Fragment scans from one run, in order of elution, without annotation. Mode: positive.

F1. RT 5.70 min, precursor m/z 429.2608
  m/z (Th)  Rel. Int.
  213.1654         98
  227.1791         78
  245.1554        114
  247.1682        102
  273.1833         93
  355.2646       1000
  356.2673        477
  357.2747        133
  373.2769        111
  429.2591        136

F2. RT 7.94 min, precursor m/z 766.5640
  m/z (Th)  Rel. Int.
  184.0733       1000
  185.0786         44
  623.5068        150
  624.4996         85
  627.5403         75

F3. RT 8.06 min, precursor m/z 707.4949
  m/z (Th)  Rel. Int.
  184.0731        661
  185.0778         77
  707.4914       1000

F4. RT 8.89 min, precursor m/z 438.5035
  m/z (Th)  Rel. Int.
  349.1853         49
  438.5042       1000

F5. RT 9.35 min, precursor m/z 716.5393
  m/z (Th)  Rel. Int.
  184.0730       1000
  185.0748         59
  337.2749         93
  575.5026        400
  576.5056        164
  577.5143         72

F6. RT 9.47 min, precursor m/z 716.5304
  m/z (Th)  Rel. Int.
  184.0728       1000
  185.0773         55
  337.2722         47
  575.5038        332
  576.5085        155
  577.5130         47

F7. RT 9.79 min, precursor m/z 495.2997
  m/z (Th)  Rel. Int.
  492.5485         13
  495.3015       1000

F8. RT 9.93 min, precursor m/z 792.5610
  m/z (Th)  Rel. Int.
  184.0729       1000
  185.0766         76
  604.5399         48
  651.5350        674
  652.5388        367
  653.5446        115
  790.5665         64

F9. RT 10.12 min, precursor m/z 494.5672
  m/z (Th)  Rel. Int.
  336.8081         35
  492.5527        146
  494.5673       1000

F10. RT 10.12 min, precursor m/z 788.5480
  m/z (Th)  Rel. Int.
  184.0727        157
  341.3048         56
  354.2810         41
  603.5339         55
  651.5351       1000
  652.5391        293
  786.5396         54
  787.0408         40

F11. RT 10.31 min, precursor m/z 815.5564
  m/z (Th)  Rel. Int.
  164.0088        138
  184.0726       1000
  185.0757         64
  673.5179        194
  674.5196        107
  677.5498        205
  678.5552         85
  771.4850        101
  772.4937         60
  815.5577        455

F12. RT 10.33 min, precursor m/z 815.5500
  m/z (Th)  Rel. Int.
  164.0074         72
  184.0731       1000
  185.0751         64
  651.5334         53
  673.5150        156
  674.5180         72
  677.5485        147
  678.5504         54
  771.4921         89
  815.5563        385

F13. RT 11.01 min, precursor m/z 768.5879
  m/z (Th)  Rel. Int.
  184.0727       1000
  185.0785         50
  195.0027        110
  341.3036         43
  627.5356        207
  628.5417         46
  629.5439         70
  768.5951         58

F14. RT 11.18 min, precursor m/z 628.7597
  m/z (Th)  Rel. Int.
  313.2058         49
  447.2897         62
  585.5274         51
  628.7596       1000

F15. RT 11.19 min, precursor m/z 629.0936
  m/z (Th)  Rel. Int.
  628.4076         56
  628.7621        877
  629.0954       1000
  629.4288        563
  629.5596         88

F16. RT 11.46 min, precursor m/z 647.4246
  m/z (Th)  Rel. Int.
  233.1741         97
  252.2665        156
  264.2683        780
  265.2625        113
  282.2777        287
  447.2856         89
  563.3746         96
  633.6431         92
  645.5475        179
  647.4249       1000

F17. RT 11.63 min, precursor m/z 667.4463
  m/z (Th)  Rel. Int.
  475.2887         45
  652.4301         52
  667.4471       1000

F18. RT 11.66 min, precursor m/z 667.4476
  m/z (Th)  Rel. Int.
  467.3061         43
  510.3247         45
  667.4482       1000

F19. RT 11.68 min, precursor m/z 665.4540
  m/z (Th)  Rel. Int.
  313.1956        741
  336.2086        664
  423.2714        672
  505.3280        672
  510.3263        664
  651.4227        689
  651.7688       1000

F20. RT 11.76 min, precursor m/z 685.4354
  m/z (Th)  Rel. Int.
  683.4414         11
  685.4368       1000

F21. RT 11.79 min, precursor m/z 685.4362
  m/z (Th)  Rel. Int.
  685.4361       1000

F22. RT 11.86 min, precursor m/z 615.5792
  m/z (Th)  Rel. Int.
  615.5811       1000

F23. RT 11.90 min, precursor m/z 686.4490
  m/z (Th)  Rel. Int.
   87.0456         37
  510.3346         38
  533.3247         40
  670.7830         47
  671.1177         90
  671.4474         42
  683.4402         37
  686.4495       1000

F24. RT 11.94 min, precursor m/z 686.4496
  m/z (Th)  Rel. Int.
  671.1180         58
  671.4507         38
  671.7884         44
  683.4434         49
  686.4500       1000

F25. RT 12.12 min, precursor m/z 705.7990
  m/z (Th)  Rel. Int.
  115.9656         44
  184.0733        118
  417.2493         42
  591.3636         45
  690.1320         51
  690.4647        106
  705.7971       1000

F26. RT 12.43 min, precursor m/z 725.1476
  m/z (Th)  Rel. Int.
  417.2525         70
  685.4384        246
  686.4457         61
  709.8145         59
  725.1455       1000

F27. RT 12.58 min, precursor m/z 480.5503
  m/z (Th)  Rel. Int.
  242.2785         50
  480.5500       1000

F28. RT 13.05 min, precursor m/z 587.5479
  m/z (Th)  Rel. Int.
  587.5507       1000

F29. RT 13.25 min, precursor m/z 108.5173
  m/z (Th)  Rel. Int.
   57.9378       1000
   72.9379        302
   87.0033        265
   88.0063        497
   97.0101        677
   99.9481        608
  101.9483        479
  102.9552        265

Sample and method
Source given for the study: food metagenome
Instrument: maXis
Run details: method: C18 RP-UHPLC, positive mode, Bruker maXis Impact; food type: Trout_raw; material: xxs trout (tail fins); setting: food; extract: ethanol
Project: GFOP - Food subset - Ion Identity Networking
